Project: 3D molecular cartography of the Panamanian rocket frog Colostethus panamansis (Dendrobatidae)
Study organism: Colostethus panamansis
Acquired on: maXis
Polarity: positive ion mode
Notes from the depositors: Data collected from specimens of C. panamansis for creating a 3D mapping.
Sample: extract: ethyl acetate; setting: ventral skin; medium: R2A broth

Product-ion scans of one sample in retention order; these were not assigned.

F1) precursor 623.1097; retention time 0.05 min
       mz intensity
 287.9822      4.97
 289.9781      5.23
 331.9952      6.66
 352.0010      7.19
 353.9993      3.83
 374.0146      3.51
 394.0184     18.01
 414.0293     11.01
 416.0255     11.51
 456.0425     14.38
 458.0407      5.35
 476.0532     18.42
 478.0485     32.63
 540.0736     85.33
 541.0746      8.72
 558.0863     28.38
 623.1088    100.00

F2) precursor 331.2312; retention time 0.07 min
       mz intensity
  95.0945      7.04
 105.0426     19.91
 149.0771    100.00
 150.0739      5.75
 227.0722      8.27
 233.1771      7.04
 264.0227     12.37
 266.0461      4.89
 276.9087      6.76
 329.2331      9.92

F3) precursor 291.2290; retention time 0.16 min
       mz intensity
 125.1093      6.00
 144.8920      4.57
 161.1118      9.07
 166.0067      6.00
 203.1349      4.37
 233.1793     16.31
 243.9441      4.63
 249.2160    100.00
 250.2200     10.96
 275.1890      4.83
 288.9350      4.50

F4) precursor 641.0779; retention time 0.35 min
       mz intensity
 229.9881     19.36
 438.8263     17.65
 455.7018     17.15
 539.9613     17.65
 557.0900     23.78
 562.0664     20.35
 578.7845     17.90
 600.0230     17.41
 602.1035    100.00

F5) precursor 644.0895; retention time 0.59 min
       mz intensity
 396.0323      6.52
 415.0206      3.83
 444.1581      3.74
 456.0421      3.98
 469.0459      4.60
 513.7957      3.98
 548.8017      3.21
 599.7227      3.31
 602.1005     11.83
 603.0801      6.32
 630.8516      3.59
 631.5765      3.40
 644.0902    100.00

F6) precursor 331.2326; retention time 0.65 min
       mz intensity
 105.0463     55.18
 106.0457      3.79
 144.9778      4.61
 149.0533      3.74
 149.0784    100.00
 150.0810     10.21
 223.0920      5.22
 239.1171      4.06
 282.9026      4.06
 295.1247      5.00
 301.1806      4.67

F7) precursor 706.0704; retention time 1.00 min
       mz intensity
 331.9968      3.00
 343.2252      2.97
 431.9530      2.59
 436.0393      2.81
 456.0463      5.71
 478.0571      4.14
 518.0160      3.19
 518.0586      3.06
 540.0750     12.08
 541.0593      2.62
 562.0800      4.76
 572.0469      3.31
 582.0867     18.33
 582.9051      2.71
 583.0926      4.48
 594.8231      3.00
 602.0992    100.00
 603.0952     17.16
 604.0140      2.68
 622.1030      7.86
 638.0532      2.71
 639.0591      3.60
 640.0475      5.21
 644.0934     11.68
 645.0983      4.57
 658.0814      5.27
 670.0841      4.61
 672.0677      3.75
 678.0757      4.64
 686.0591     11.46
 687.0944      6.12
 688.0861      9.53
 690.0875     15.59
 691.1328      3.31
 704.0919      4.26
 706.0717     76.46

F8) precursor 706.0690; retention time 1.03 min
       mz intensity
 214.9432      2.15
 232.9538      3.10
 233.9663      1.99
 250.9590      1.99
 362.9291      2.66
 380.9510      2.39
 416.0193      2.51
 445.4338      2.16
 456.0451      3.03
 478.0386      2.13
 518.0651      6.90
 520.0605      2.18
 538.0760      2.73
 540.0754      4.50
 562.0788      5.45
 582.0876     22.35
 602.0972    100.00
 603.0930     14.88
 618.0684      2.01
 620.0684      2.51
 622.1094      3.58
 640.0720      2.42
 644.0819      2.85
 658.0638      3.44
 666.0521      2.34
 668.0807      2.68
 670.0992      3.32
 678.0673      2.09
 686.0643     10.61
 687.0620      2.09
 688.0960      8.06
 689.0842      2.35
 690.0981     14.67
 691.0810      2.96
 704.0890      1.95
 706.0698     95.85

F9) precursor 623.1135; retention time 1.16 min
       mz intensity
 126.0068      4.81
 267.9716      3.37
 269.9699      3.72
 274.9631      3.31
 287.9857      3.51
 289.9803      7.07
 311.9872      5.26
 329.9983      4.88
 331.9951     11.12
 352.0032      6.90
 353.9975      3.35
 374.0089      3.53
 392.0281      3.39
 394.0204     20.38
 396.0161      4.84
 414.0298     16.53
 416.0264     12.60
 456.0432     21.26
 458.0436      7.24
 476.0538     22.46
 478.0491     37.00
 479.0477      5.07
 540.0740     88.75
 541.0754     10.38
 558.0866     31.40
 623.1099    100.00

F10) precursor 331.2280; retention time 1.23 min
       mz intensity
 105.0468     41.75
 149.0770    100.00
 150.0780     13.37
 240.9416      7.12
 314.9526      8.05
 323.9132      6.41

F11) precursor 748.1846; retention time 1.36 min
       mz intensity
 125.0864      2.85
 127.0875    100.00
 128.0880     10.75
 129.0666      6.99
 131.0737      3.44
 622.1053     24.91
 623.1225      5.08
 624.1183      3.26
 644.1273      2.56
 663.7922      4.10
 678.0750      2.56
 696.8052      2.89

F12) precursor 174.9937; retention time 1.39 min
       mz intensity
  97.0019      9.60
 110.0726      4.68
 117.9521      5.17
 120.9709      5.35
 124.9875      6.22
 138.9486      4.68
 138.9683     24.43
 143.0021      5.29
 156.9190      4.98
 156.9817     35.25
 157.9816      4.37
 172.9872      6.89
 173.0338      6.52
 174.9951    100.00

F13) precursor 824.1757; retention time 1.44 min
       mz intensity
 162.0060      2.39
 201.1342      2.03
 203.0768     49.00
 203.2587      1.92
 204.0733      2.22
 373.0088      1.97
 410.8668      2.06
 422.0891      2.20
 422.4962      2.53
 447.0508      1.97
 470.9854      1.86
 485.9236      2.72
 513.0101      2.33
 598.4344      2.06
 598.8161      2.45
 603.8156      2.84
 622.0926      2.47
 644.0090      3.42
 644.0915    100.00
 645.1005     16.20
 645.1713      1.97
 646.0900      2.17
 787.6404      2.36

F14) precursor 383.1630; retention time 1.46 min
       mz intensity
 149.0782      8.68
 165.0294      5.21
 170.8833      6.26
 179.0632      7.32
 182.2212      5.66
 203.0501      5.28
 203.0762    100.00
 221.0897     15.70
 238.1711      5.44
 250.9972      5.58
 254.0252      6.19
 276.9785      8.00
 333.2847      5.81
 335.0745      6.19
 364.9757      6.95
 381.1728     16.46

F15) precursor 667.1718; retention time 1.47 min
       mz intensity
 126.0093      1.87
 128.0034      1.45
 241.8855      1.44
 258.1387      1.32
 309.9792      1.31
 354.0571      1.05
 374.0062      1.09
 376.3882      1.32
 414.0183      2.10
 449.0640      1.74
 460.3136      1.12
 476.0594      1.57
 478.0430      3.91
 483.9395      1.19
 498.9562      1.03
 540.0732     10.72
 541.0641      1.52
 558.0646      1.47
 619.4716      1.14
 622.0319      3.56
 622.1063    100.00
 623.1116     24.00
 624.0946      2.46

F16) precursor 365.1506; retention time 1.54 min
       mz intensity
 146.0171      5.02
 150.1207      7.03
 191.0057      4.49
 203.0765     16.08
 235.9387      6.56
 249.0528      5.83
 261.9665      6.49
 272.8521      5.76
 285.3274      5.56
 290.8903      4.82
 355.0304      5.02
 363.2233      4.82
 365.1508    100.00

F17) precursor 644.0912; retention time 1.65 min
       mz intensity
 300.9343      6.30
 347.1382      5.69
 379.8499      6.23
 381.1160      6.85
 412.0906      7.85
 449.6861      6.00
 461.0431      5.92
 527.2237      7.39
 565.7866      8.62
 602.0983     11.85
 622.1242      5.31
 644.0897    100.00

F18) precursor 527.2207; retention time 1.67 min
       mz intensity
 146.0790      2.81
 159.0124      3.06
 182.0587      2.23
 198.0617      2.08
 224.7964      2.57
 247.0676      3.21
 256.0157      2.66
 265.0222      2.42
 272.0985      3.70
 272.7091      3.18
 281.1487      2.05
 283.1933      2.93
 303.0813      2.72
 305.1187      2.60
 332.1939      3.24
 337.1453      2.87
 347.1357      4.40
 349.1518      2.90
 354.1381      2.20
 365.1463     12.93
 365.1968      2.26
 366.1537      7.92
 367.0253      2.38
 384.3322      2.66
 432.2655      2.05
 443.1751      2.23
 458.4250      2.05
 496.2211      2.66
 509.2210      3.00
 510.2164      3.52
 527.2247    100.00

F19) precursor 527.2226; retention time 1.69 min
       mz intensity
 162.0925      6.11
 248.9983      6.11
 338.9247      5.47
 340.9409      8.57
 347.1292      9.36
 365.1486     12.22
 379.0790      5.95
 386.8480      6.90
 429.7367      6.19
 467.1879      9.52
 493.8239      6.43
 509.2204      5.71
 527.2191    100.00

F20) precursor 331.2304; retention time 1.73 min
       mz intensity
 105.0484     20.41
 149.0786    100.00
 150.0827     10.19
 193.8920      2.39
 195.0162      2.73
 197.1416      3.37
 222.0742      3.27
 250.2579      3.17
 276.2021      2.97
 278.8801      3.68
 294.1820      2.90

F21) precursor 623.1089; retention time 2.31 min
       mz intensity
 269.9730      3.76
 287.9833      4.22
 289.9784      6.78
 290.9632      4.65
 291.9732      3.64
 329.9988      4.99
 331.9941     12.28
 333.9913      3.71
 350.0075      3.53
 352.0036      8.52
 352.9903      3.34
 353.9967      4.74
 374.0110      3.56
 392.0240      3.71
 394.0192     21.98
 396.0162      3.57
 414.0281     12.98
 416.0239     14.01
 456.0432     20.16
 458.0411      5.55
 476.0519     21.37
 478.0477     36.51
 479.0438      4.74
 540.0727     97.47
 541.0758     14.37
 558.0863     32.98
 559.0908      3.61
 623.1086    100.00

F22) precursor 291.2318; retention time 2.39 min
       mz intensity
 189.1838      7.21
 202.9473      6.57
 219.1627     11.29
 223.0561      6.01
 233.1797      7.21
 238.9562      6.09
 240.9955      6.32
 249.2178    100.00
 250.2166     28.03
 264.9282      6.57
 274.0065      5.52
 274.9631      6.65
 278.9860      6.81

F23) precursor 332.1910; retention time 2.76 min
       mz intensity
 105.0471     16.48
 119.1389      4.05
 149.0537      4.10
 149.0777    100.00
 150.0803     21.45
 151.0877      4.27
 227.2367      4.38
 234.9930      4.32
 270.9555      4.05
 278.9259      5.24
 280.9751      4.38
 296.9429      4.27
 314.9695      4.38

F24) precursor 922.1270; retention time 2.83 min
       mz intensity
 263.9278      4.71
 336.0052      4.07
 622.1160     10.75
 622.1631      4.19
 636.7971      4.01
 922.1248    100.00

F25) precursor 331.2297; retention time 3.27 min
       mz intensity
  96.0439      5.94
 105.0457     16.75
 149.0782    100.00
 150.0818     23.25
 170.9899      5.51
 208.0505      4.81
 215.8750      7.07
 231.2111      5.02
 249.9010      5.87
 258.8824      5.16
 303.9243      6.43
 304.9388      4.74
 311.7372      6.85
 314.9283      5.09

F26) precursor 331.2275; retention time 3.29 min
       mz intensity
 105.0475     23.30
 106.0497     10.23
 142.9609      4.36
 149.0779    100.00
 149.1049      7.38
 149.1294      3.16
 150.0645      3.74
 150.0823      6.14
 171.1394      3.16
 227.2198      3.02
 248.9382      3.20
 262.1868      3.16
 278.0215      3.91
 286.9164      3.47
 304.9222      3.02
 308.8582      3.69
 315.0147      3.60
 331.2307      6.00

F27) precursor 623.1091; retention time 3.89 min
       mz intensity
 126.0064      4.46
 269.9700      5.46
 287.9827      5.56
 289.9790      7.45
 290.9641      5.43
 291.9724      4.39
 309.9903      3.67
 329.9997      3.84
 331.9952     11.19
 333.9915      4.72
 352.0051      7.32
 353.9991      4.15
 394.0191     22.65
 396.0150      4.86
 414.0283     17.05
 416.0234     12.50
 456.0430     20.52
 458.0417      7.08
 476.0517     26.43
 478.0482     35.52
 479.0458      4.86
 540.0732     90.77
 541.0749      9.96
 558.0850     34.64
 559.0852      3.76
 623.1091    100.00

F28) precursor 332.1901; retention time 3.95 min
       mz intensity
 105.0451     19.38
 106.0491      4.44
 149.0781    100.00
 150.0810     11.66
 187.9478      6.63
 232.8346      3.78
 236.9712      4.60
 261.0076      4.05
 282.8833      3.78
 288.8965      5.80
 298.9735      4.05
 306.9073      3.83
 314.9488      5.91
 330.2309      3.94

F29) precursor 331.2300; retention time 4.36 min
       mz intensity
 105.0467     26.12
 106.0457      3.60
 123.0991      2.91
 149.0415      3.68
 149.0793    100.00
 150.0819     14.00
 249.0205      4.07
 261.8873      4.03
 303.1848      3.08
 303.2181      3.51
 314.9470      3.21
 315.2440      3.12

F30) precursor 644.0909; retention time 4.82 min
       mz intensity
 378.9925      2.79
 387.8614      2.64
 462.8341      3.45
 487.8104      2.56
 507.7543      3.29
 559.8443      3.06
 563.2213      3.45
 603.1068      2.91
 616.9075      2.71
 644.0874    100.00
